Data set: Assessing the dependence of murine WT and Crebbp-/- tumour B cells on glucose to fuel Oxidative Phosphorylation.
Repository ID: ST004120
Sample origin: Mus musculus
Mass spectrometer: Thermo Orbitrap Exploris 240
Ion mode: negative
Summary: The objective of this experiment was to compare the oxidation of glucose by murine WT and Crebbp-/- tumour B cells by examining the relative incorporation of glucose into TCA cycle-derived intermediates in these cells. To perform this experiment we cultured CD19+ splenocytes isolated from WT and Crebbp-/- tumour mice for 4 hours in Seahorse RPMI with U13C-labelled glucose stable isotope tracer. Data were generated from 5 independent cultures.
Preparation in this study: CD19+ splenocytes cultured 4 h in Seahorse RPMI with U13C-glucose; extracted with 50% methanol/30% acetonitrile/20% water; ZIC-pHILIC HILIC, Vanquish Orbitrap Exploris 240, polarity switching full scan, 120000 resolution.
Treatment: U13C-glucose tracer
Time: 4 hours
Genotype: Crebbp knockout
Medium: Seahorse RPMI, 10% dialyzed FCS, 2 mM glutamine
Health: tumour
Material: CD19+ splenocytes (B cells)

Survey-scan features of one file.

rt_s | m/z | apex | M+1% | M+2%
937 | 130.975 | 9.7e4 | - | -
937 | 254.863 | 6.6e4 | - | -
937 | 696.625 | 6.5e4 | - | -
937 | 620.648 | 6.5e4 | - | -
937 | 878.501 | 5.6e4 | - | -
937 | 161.957 | 5.2e4 | - | -
937 | 780.606 | 5.1e4 | - | -
937 | 500.747 | 4.4e4 | - | -
937 | 636.687 | 4.3e4 | - | -
937 | 662.671 | 4.1e4 | - | -
937 | 574.686 | 4.1e4 | - | -
937 | 501.746 | 4.0e4 | - | -
937 | 856.518 | 3.8e4 | - | -
938 | 458.756 | 2.0e5 | - | -
938 | 498.709 | 1.5e5 | - | -
938 | 430.740 | 1.1e5 | - | -
938 | 582.692 | 8.9e4 | - | -
938 | 598.666 | 7.9e4 | - | -
938 | 536.730 | 7.5e4 | - | -
938 | 620.713 | 7.4e4 | - | -
938 | 561.716 | 6.6e4 | - | -
938 | 422.798 | 6.0e4 | - | -
938 | 266.011 | 5.7e4 | - | -
938 | 660.666 | 5.3e4 | - | -
938 | 210.882 | 4.5e4 | - | -
938 | 619.681 | 4.4e4 | - | -
938 | 880.499 | 4.2e4 | - | -
939 | 658.668 | 1.0e5 | - | -
939 | 742.650 | 6.0e4 | - | -
939 | 514.683 | 5.3e4 | - | -
939 | 756.562 | 5.3e4 | - | -
939 | 720.605 | 5.3e4 | - | -
939 | 601.702 | 4.7e4 | - | -
939 | 620.680 | 4.1e4 | - | -
939 | 612.694 | 3.9e4 | - | -
940 | 704.631 | 4.3e4 | - | -
942 | 626.695 | 5.0e4 | - | -
942 | 814.606 | 4.5e4 | - | -
942 | 506.752 | 3.8e4 | - | -
943 | 194.908 | 1.3e5 | - | -
943 | 115.004 | 6.4e4 | - | -
945 | 376.801 | 5.0e4 | - | -
947 | 570.728 | 1.1e5 | - | -
947 | 343.959 | 4.2e4 | - | -
947 | 298.877 | 4.1e4 | - | -
947 | 498.739 | 4.0e4 | - | -
948 | 116.929 | 4.7e5 | - | -
948 | 366.844 | 2.8e5 | - | -
948 | 488.782 | 8.7e4 | - | -
948 | 554.754 | 7.6e4 | - | -
948 | 442.773 | 6.9e4 | - | -
948 | 482.765 | 5.7e4 | - | -
948 | 532.773 | 4.7e4 | - | -
949 | 432.816 | 2.0e5 | - | -
949 | 350.870 | 1.7e5 | - | -
949 | 472.808 | 6.9e4 | - | -
950 | 80.965 | 7.0e5 | - | -
950 | 256.864 | 4.4e4 | - | -
951 | 244.906 | 4.8e5 | - | -
951 | 162.960 | 1.8e5 | - | -
951 | 282.903 | 5.3e4 | - | -
951 | 320.835 | 4.9e4 | - | -
951 | 409.931 | 4.5e4 | - | -
952 | 194.906 | 5.0e5 | - | -
952 | 118.918 | 6.3e4 | - | -
954 | 466.791 | 4.5e4 | - | -
954 | 360.827 | 8.8e4 | - | -
954 | 426.799 | 8.0e4 | - | -
954 | 118.051 | 3.8e4 | - | -
956 | 174.918 | 4.0e4 | - | -
956 | 310.878 | 3.1e5 | - | -
956 | 195.906 | 1.6e5 | - | -
956 | 416.842 | 1.2e5 | - | -
956 | 117.929 | 1.1e5 | - | -
956 | 456.834 | 4.2e4 | - | -
956 | 216.931 | 4.2e4 | - | -
957 | 80.965 | 6.5e5 | - | -
957 | 188.939 | 1.3e5 | - | -
957 | 344.853 | 9.8e4 | - | -
957 | 287.993 | 5.5e4 | - | -
958 | 169.098 | 3.8e5 | - | -
958 | 240.890 | 6.1e4 | - | -
959 | 238.889 | 1.8e5 | - | -
959 | 278.881 | 1.1e5 | - | -
959 | 393.957 | 5.4e4 | - | -
960 | 162.960 | 2.5e5 | - | -
960 | 294.904 | 9.1e4 | - | -
960 | 334.897 | 9.1e4 | - | -
960 | 195.906 | 7.8e4 | - | -
960 | 410.825 | 6.7e4 | - | -
960 | 268.924 | 5.8e4 | - | -
960 | 400.868 | 4.9e4 | - | -
960 | 280.883 | 4.3e4 | - | -
960 | 450.817 | 4.2e4 | - | -
962 | 327.985 | 7.4e4 | - | -
971 | 228.932 | 2.4e5 | - | -
972 | 377.983 | 6.1e4 | - | -
974 | 262.907 | 1.7e5 | - | -
976 | 200.957 | 5.5e4 | - | -
976 | 280.873 | 3.9e4 | - | -
